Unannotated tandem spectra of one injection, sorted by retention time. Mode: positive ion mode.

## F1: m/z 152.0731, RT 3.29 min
96.040: 14; 110.062: 100; 111.058: 20; 113.043: 17; 115.035: 6; 124.033: 14; 136.079: 15; 152.070: 23

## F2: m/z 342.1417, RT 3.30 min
97.027: 27; 99.096: 21; 100.086: 7; 101.058: 21; 111.039: 16; 114.131: 18; 122.073: 13; 136.056: 100; 137.065: 18; 152.119: 20; 165.049: 6; 250.102: 10; 257.029: 16; 315.033: 10; 325.309: 21; 339.054: 5; 340.154: 23

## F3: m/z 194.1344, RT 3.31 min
90.036: 20; 94.063: 44; 95.050: 22; 98.054: 31; 102.034: 21; 103.045: 22; 104.044: 29; 105.058: 45; 106.076: 38; 107.062: 100; 109.083: 41; 115.094: 25; 117.058: 25; 118.066: 90; 121.065: 57; 124.021: 55; 131.055: 25; 132.064: 64; 133.072: 28; 136.093: 48; 137.061: 22; 145.099: 31; 147.090: 79; 149.101: 31; 159.077: 24; 176.111: 36; 177.123: 28; 178.080: 25

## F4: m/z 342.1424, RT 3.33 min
100.109: 47; 103.035: 15; 108.059: 11; 120.073: 4; 136.062: 100; 141.045: 16; 164.084: 9; 171.061: 15; 250.091: 21; 251.085: 14; 293.883: 7; 299.035: 13; 317.020: 9; 340.294: 12

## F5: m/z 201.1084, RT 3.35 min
100.074: 6; 102.044: 5; 103.054: 20; 115.055: 14; 117.057: 7; 130.065: 100; 131.069: 7; 143.084: 6; 159.088: 6

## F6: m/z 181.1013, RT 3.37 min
95.058: 41; 97.963: 100; 106.075: 32; 107.073: 49; 111.051: 70; 115.974: 45; 118.018: 51; 119.033: 19; 120.041: 43; 123.089: 58; 124.013: 26; 125.075: 35; 125.894: 23; 134.017: 44; 137.075: 30; 179.123: 47

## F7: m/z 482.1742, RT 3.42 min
124.069: 48; 193.079: 40; 267.081: 100; 279.103: 21; 284.165: 16; 285.704: 15; 286.068: 40; 317.047: 40; 350.135: 23; 351.055: 27; 376.039: 58; 424.435: 26; 426.226: 19; 439.106: 23; 454.089: 30; 454.504: 10

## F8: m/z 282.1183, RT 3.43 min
91.046: 77; 106.052: 58; 108.061: 83; 114.091: 100; 124.090: 52; 125.048: 60; 133.047: 71; 150.067: 56; 159.099: 98; 280.098: 85

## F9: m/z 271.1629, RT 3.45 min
109.077: 42; 114.081: 9; 128.055: 13; 130.065: 31; 130.169: 5; 130.923: 3; 137.059: 10; 139.081: 14; 153.137: 14; 155.080: 7; 158.065: 13; 159.064: 16; 165.103: 12; 225.173: 15; 271.160: 100

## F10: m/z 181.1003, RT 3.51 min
91.051: 56; 97.001: 51; 105.044: 42; 106.052: 36; 107.065: 100; 108.066: 44; 109.086: 80; 115.052: 47; 117.091: 36; 119.076: 33; 121.063: 37; 123.046: 47; 124.022: 41; 125.067: 19; 134.092: 31; 136.075: 40; 144.076: 14; 145.077: 35; 146.086: 34

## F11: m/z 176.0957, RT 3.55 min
91.026: 100; 92.053: 62; 103.054: 72; 104.038: 76; 104.993: 17; 105.060: 56; 106.040: 23; 116.044: 51; 118.003: 13; 120.044: 59; 123.835: 29; 128.917: 68; 133.093: 47; 136.825: 27; 144.081: 64; 149.100: 47

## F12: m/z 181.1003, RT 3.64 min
93.056: 56; 94.059: 27; 107.068: 49; 107.987: 15; 108.065: 50; 109.071: 21; 111.007: 16; 112.019: 30; 113.031: 18; 117.062: 28; 118.051: 15; 119.060: 34; 121.069: 52; 122.065: 34; 123.091: 34; 125.069: 100; 126.044: 15; 127.001: 8; 136.072: 21; 141.060: 34; 144.090: 9; 161.160: 31; 162.089: 37

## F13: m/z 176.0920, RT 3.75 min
89.032: 39; 90.976: 11; 92.941: 6; 93.055: 100; 94.034: 13; 102.048: 24; 104.047: 80; 105.039: 38; 106.069: 30; 107.063: 65; 108.062: 30; 110.063: 36; 116.049: 38; 117.056: 34; 120.073: 58; 121.094: 35; 122.089: 57; 128.040: 25; 130.063: 16; 131.063: 27; 133.082: 14; 135.051: 31; 136.056: 39; 145.074: 17; 150.099: 42; 158.040: 26; 158.105: 26

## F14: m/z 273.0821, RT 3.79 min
65.963: 6; 86.044: 11; 98.098: 11; 105.073: 7; 108.057: 14; 117.077: 13; 118.056: 17; 121.077: 11; 123.076: 100; 128.918: 5; 130.066: 13; 145.012: 14; 158.179: 11; 271.095: 12; 271.178: 10; 273.078: 17

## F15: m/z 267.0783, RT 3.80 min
112.136: 23; 114.036: 80; 122.054: 55; 127.948: 20; 136.065: 66; 267.080: 100

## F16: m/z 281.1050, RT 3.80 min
82.014: 6; 82.060: 7; 108.049: 22; 110.056: 16; 117.056: 28; 123.082: 49; 124.070: 11; 125.069: 21; 138.107: 17; 157.044: 27; 265.253: 11; 279.110: 41; 281.103: 100

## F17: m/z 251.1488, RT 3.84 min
94.068: 16; 96.037: 24; 105.053: 28; 106.062: 15; 107.046: 18; 110.071: 29; 111.072: 22; 111.947: 8; 112.069: 22; 122.076: 36; 123.080: 100; 124.082: 46; 126.109: 22; 133.051: 8; 133.969: 15; 136.061: 20; 234.138: 24

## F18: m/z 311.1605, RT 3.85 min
98.054: 5; 107.045: 23; 122.066: 6; 123.080: 19; 124.083: 9; 136.060: 7; 269.019: 6; 293.159: 100; 293.769: 5; 294.163: 22; 295.149: 7

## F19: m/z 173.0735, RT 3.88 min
96.039: 10; 102.045: 55; 103.056: 67; 104.057: 33; 108.066: 15; 115.014: 5; 118.051: 5; 129.059: 24; 130.062: 100; 131.077: 10; 145.067: 16; 147.098: 13

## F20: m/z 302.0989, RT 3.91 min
46.073: 8; 105.040: 64; 117.053: 17; 121.075: 42; 123.069: 36; 123.950: 14; 124.079: 100; 129.057: 50; 130.068: 94; 139.132: 50; 159.070: 28; 266.125: 17; 275.148: 88; 283.121: 35; 284.120: 85; 284.984: 15; 285.714: 42; 292.284: 18

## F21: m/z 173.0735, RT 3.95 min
89.033: 9; 91.045: 6; 94.069: 6; 101.044: 8; 102.042: 100; 103.050: 41; 104.043: 17; 105.041: 8; 107.051: 5; 110.077: 7; 110.150: 5; 116.051: 10; 117.049: 14; 118.082: 5; 119.049: 9; 127.035: 5; 128.047: 9; 130.061: 47; 131.055: 7; 144.973: 6; 145.074: 5; 173.072: 13

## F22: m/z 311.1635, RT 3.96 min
93.025: 15; 94.959: 8; 98.089: 25; 99.061: 21; 100.103: 13; 107.041: 23; 107.090: 21; 109.059: 21; 112.080: 12; 118.970: 6; 122.068: 16; 123.101: 12; 124.080: 17; 125.045: 11; 136.060: 20; 137.125: 6; 138.042: 17; 158.070: 20; 252.938: 23; 263.034: 19; 263.326: 13; 268.020: 10; 292.858: 5; 292.960: 6; 293.159: 100; 293.771: 5; 294.147: 16; 309.106: 20

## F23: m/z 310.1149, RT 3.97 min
94.033: 24; 97.076: 20; 107.076: 28; 117.061: 24; 119.044: 22; 123.072: 20; 128.046: 22; 136.062: 95; 137.053: 16; 179.195: 40; 217.748: 11; 247.104: 20; 270.141: 17; 291.092: 20; 291.192: 6; 292.934: 10; 293.156: 84; 293.846: 5; 294.995: 6; 297.762: 10; 308.123: 16; 310.117: 100

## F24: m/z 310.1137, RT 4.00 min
91.049: 16; 101.065: 14; 110.033: 18; 119.033: 28; 136.061: 100; 137.075: 27; 140.898: 6; 201.818: 4; 250.139: 15; 283.149: 11; 291.258: 12; 292.092: 12; 293.160: 37; 293.812: 4; 294.159: 11; 295.044: 11

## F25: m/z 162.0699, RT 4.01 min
91.051: 7; 93.043: 8; 94.035: 8; 100.070: 5; 103.053: 12; 104.046: 8; 105.074: 14; 108.079: 6; 114.094: 8; 118.036: 10; 120.055: 100; 121.061: 6; 130.061: 6

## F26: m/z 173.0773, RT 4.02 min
89.891: 7; 100.073: 25; 102.051: 48; 103.053: 100; 104.037: 22; 107.043: 19; 114.089: 17; 118.052: 28; 127.028: 11; 128.041: 23; 130.066: 38; 130.917: 4; 131.063: 16; 132.070: 30; 134.037: 15; 144.070: 15; 145.076: 16; 155.115: 19

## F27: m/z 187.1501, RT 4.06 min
82.004: 15; 86.054: 44; 92.043: 18; 93.040: 13; 98.977: 26; 99.083: 36; 100.916: 8; 101.050: 15; 101.111: 100; 102.050: 32; 104.054: 80; 105.058: 51; 108.066: 45; 109.028: 26; 110.064: 82; 111.038: 36; 112.048: 23; 116.054: 22; 116.971: 14; 118.039: 36; 123.061: 23; 128.041: 33; 132.120: 25; 142.071: 29; 145.077: 11; 146.110: 22; 150.052: 27; 157.053: 21

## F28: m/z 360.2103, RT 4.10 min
95.076: 8; 98.097: 5; 110.062: 15; 124.070: 7; 134.059: 3; 152.073: 7; 153.939: 2; 154.112: 8; 256.068: 8; 257.148: 6; 285.827: 3; 317.020: 5; 317.290: 3; 326.157: 7; 342.223: 8; 360.211: 100

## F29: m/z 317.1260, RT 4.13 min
114.050: 85; 117.092: 75; 118.060: 77; 130.059: 55; 132.075: 52; 158.077: 63; 160.080: 85; 254.189: 63; 269.279: 80; 273.960: 100; 289.192: 42; 292.045: 48; 300.096: 98; 300.836: 40; 301.080: 58; 302.113: 75; 315.178: 53

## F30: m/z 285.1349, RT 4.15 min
93.105: 22; 95.089: 33; 96.038: 78; 103.056: 78; 107.067: 92; 109.077: 53; 110.083: 67; 120.084: 96; 130.055: 53; 147.861: 33; 154.079: 92; 257.143: 100; 265.123: 71; 267.140: 76; 268.122: 74

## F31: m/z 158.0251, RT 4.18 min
98.001: 100; 99.998: 18; 102.045: 10; 112.027: 43; 113.032: 54; 115.068: 12; 116.067: 11; 120.067: 12; 120.140: 5; 130.088: 12; 158.021: 11

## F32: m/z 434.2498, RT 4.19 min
98.096: 6; 100.080: 5; 110.059: 9; 126.086: 5; 150.990: 4; 154.071: 4; 259.111: 4; 263.164: 28; 264.157: 5; 264.863: 3; 265.173: 6; 292.039: 4; 305.986: 2; 326.041: 7; 326.913: 2; 338.150: 4; 348.041: 4; 404.097: 3; 407.173: 3; 413.107: 2; 434.248: 100

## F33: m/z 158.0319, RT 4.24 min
87.997: 13; 97.023: 11; 98.002: 100; 99.002: 41; 104.049: 29; 112.021: 55; 113.026: 33; 114.020: 8; 115.031: 19; 116.151: 5; 120.057: 5; 131.051: 9

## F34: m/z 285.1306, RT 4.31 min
94.118: 15; 96.041: 9; 100.069: 28; 103.049: 100; 107.046: 74; 110.073: 94; 111.065: 33; 113.001: 12; 115.140: 48; 116.056: 40; 120.079: 59; 130.068: 61; 145.086: 33; 257.168: 27; 265.056: 24; 268.092: 33; 283.118: 46

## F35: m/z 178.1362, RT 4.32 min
93.056: 37; 95.023: 100; 96.068: 17; 97.059: 20; 105.068: 24; 105.958: 4; 106.059: 64; 107.058: 43; 107.938: 11; 108.082: 37; 110.059: 25; 120.057: 100; 122.086: 17; 129.977: 16; 131.064: 41; 133.065: 37; 134.055: 19; 135.079: 46; 136.082: 13; 137.101: 22; 149.109: 18; 161.040: 9; 162.059: 16; 178.135: 64

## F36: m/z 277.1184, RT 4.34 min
107.066: 68; 119.048: 100; 147.045: 95

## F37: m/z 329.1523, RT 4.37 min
94.061: 5; 107.072: 6; 110.048: 6; 110.093: 4; 111.069: 6; 158.133: 1; 159.051: 3; 258.130: 2; 266.718: 1; 267.161: 2; 270.706: 1; 289.199: 1; 311.149: 2; 311.306: 5; 326.137: 2; 326.864: 2; 327.100: 5; 327.220: 1; 327.343: 1; 329.150: 100

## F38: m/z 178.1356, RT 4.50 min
80.047: 8; 90.041: 11; 91.056: 11; 93.048: 26; 94.058: 10; 97.074: 19; 104.044: 17; 105.045: 11; 106.061: 12; 107.061: 19; 108.075: 89; 109.073: 42; 111.083: 8; 117.056: 16; 118.084: 9; 119.070: 11; 120.079: 9; 121.081: 29; 122.091: 23; 123.066: 9; 130.071: 16; 131.065: 9; 133.064: 16; 134.067: 11; 135.091: 32; 149.070: 11; 150.106: 11; 178.138: 100

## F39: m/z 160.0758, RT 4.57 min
83.043: 41; 89.082: 14; 90.033: 60; 102.045: 79; 103.050: 29; 104.055: 56; 105.052: 28; 106.059: 46; 114.047: 50; 117.057: 54; 118.050: 86; 120.057: 85; 121.067: 18; 130.073: 35; 131.075: 100; 133.096: 46; 143.127: 14; 157.014: 12; 160.077: 90

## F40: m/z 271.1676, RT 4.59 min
101.101: 71; 109.056: 60; 110.054: 100; 111.100: 44; 114.055: 56; 116.049: 45; 120.053: 53; 121.072: 53; 123.086: 59; 130.061: 53; 135.091: 49; 137.091: 68; 152.959: 13; 245.830: 81; 253.192: 60; 255.194: 27; 256.102: 43

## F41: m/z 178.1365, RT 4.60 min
91.047: 7; 92.050: 8; 93.048: 11; 94.056: 8; 95.056: 7; 97.069: 5; 98.083: 5; 104.041: 11; 105.055: 15; 106.061: 19; 107.068: 12; 108.079: 63; 109.080: 27; 117.062: 15; 119.060: 5; 120.069: 11; 121.077: 27; 122.079: 8; 130.061: 5; 131.058: 5; 132.071: 9; 133.076: 10; 134.067: 11; 135.091: 34; 136.046: 17; 137.102: 13; 147.078: 5; 178.133: 100

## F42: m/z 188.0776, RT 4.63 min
94.062: 14; 95.069: 7; 97.008: 91; 99.021: 100; 100.026: 12; 106.067: 95; 107.071: 84; 112.024: 13; 113.026: 15; 126.035: 5; 138.037: 66; 139.044: 78; 140.052: 67; 141.054: 8; 152.056: 20; 154.048: 5; 170.064: 94; 171.073: 13; 172.055: 6

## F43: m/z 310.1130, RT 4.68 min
102.976: 8; 108.081: 44; 115.061: 37; 119.015: 12; 120.050: 38; 136.062: 93; 146.101: 27; 157.047: 40; 184.782: 6; 255.169: 6; 259.306: 21; 266.144: 39; 276.094: 22; 278.123: 21; 282.089: 23; 291.135: 46; 296.066: 17; 308.158: 29; 308.286: 32; 310.117: 100

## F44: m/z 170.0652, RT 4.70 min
87.001: 51; 95.015: 11; 96.038: 31; 96.088: 30; 97.015: 34; 99.015: 35; 106.063: 100; 107.077: 47; 108.071: 33; 109.072: 31; 126.040: 23; 138.040: 66; 139.047: 74; 140.039: 35; 140.098: 39; 152.048: 48

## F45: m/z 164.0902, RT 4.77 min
93.024: 19; 102.984: 5; 103.058: 36; 104.044: 40; 105.073: 100; 106.067: 58; 107.057: 23; 108.073: 19; 121.052: 36; 136.072: 18; 137.103: 19; 150.070: 12

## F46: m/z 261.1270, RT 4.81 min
94.060: 60; 95.043: 98; 107.041: 84; 108.038: 65; 109.068: 68; 122.069: 84; 123.092: 84; 126.053: 70; 129.985: 26; 130.061: 54; 136.066: 79; 142.036: 39; 143.073: 28; 204.114: 100; 206.070: 26; 259.117: 65

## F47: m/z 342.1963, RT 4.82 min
110.052: 11; 111.119: 11; 123.062: 12; 124.072: 14; 125.069: 4; 145.068: 11; 154.054: 5; 160.104: 6; 174.977: 7; 222.063: 9; 263.048: 8; 282.070: 10; 284.163: 11; 295.162: 9; 297.165: 8; 304.113: 14; 308.126: 13; 310.161: 11; 323.169: 14; 324.059: 8; 324.188: 14; 324.301: 5; 325.176: 15; 326.199: 8; 326.367: 4; 328.021: 10; 340.189: 17; 342.196: 100

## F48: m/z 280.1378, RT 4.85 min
92.050: 92; 93.040: 44; 96.055: 90; 115.058: 82; 120.039: 88; 122.059: 70; 122.865: 48; 130.077: 52; 148.993: 52; 164.089: 98; 255.898: 32; 261.119: 74; 262.086: 36; 264.138: 86; 278.034: 100; 278.118: 68

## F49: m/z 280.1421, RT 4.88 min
99.045: 33; 101.113: 30; 106.034: 50; 108.050: 7; 117.091: 40; 120.040: 25; 121.069: 46; 122.070: 24; 130.062: 100; 131.046: 39; 133.055: 37; 135.089: 28; 136.067: 35; 149.021: 37; 149.113: 26; 201.888: 32; 263.174: 26; 265.089: 24

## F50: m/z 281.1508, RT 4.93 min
96.049: 5; 97.039: 4; 99.041: 3; 103.063: 3; 104.046: 3; 109.022: 4; 115.050: 5; 117.049: 4; 119.969: 2; 120.045: 4; 121.057: 3; 130.080: 5; 132.063: 5; 137.081: 5; 147.095: 5; 148.085: 1; 149.070: 5; 150.069: 2; 163.162: 2; 164.104: 4; 276.854: 2; 279.043: 6; 279.148: 8; 281.152: 100

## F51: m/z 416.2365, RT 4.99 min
111.036: 9; 112.072: 3; 123.089: 16; 133.060: 12; 136.061: 14; 154.092: 19; 162.099: 9; 172.092: 11; 254.988: 3; 271.168: 13; 279.262: 5; 283.109: 9; 289.227: 19; 290.141: 8; 303.119: 10; 306.715: 4; 340.350: 6; 353.196: 4; 359.092: 5; 380.234: 9; 382.118: 9; 396.133: 10; 398.223: 10; 398.749: 7; 399.231: 10; 414.238: 8; 416.239: 100

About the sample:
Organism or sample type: Bacteria (unidentified marine isolate)
Acquired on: micrOTOF-Q II
Material: bacterial culture extract
Method: C18 reverse phase, ESI positive, micrOTOF-Q II
Insecticidal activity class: C
Extract: ethyl acetate
Medium: A1 liquid medium
Dataset: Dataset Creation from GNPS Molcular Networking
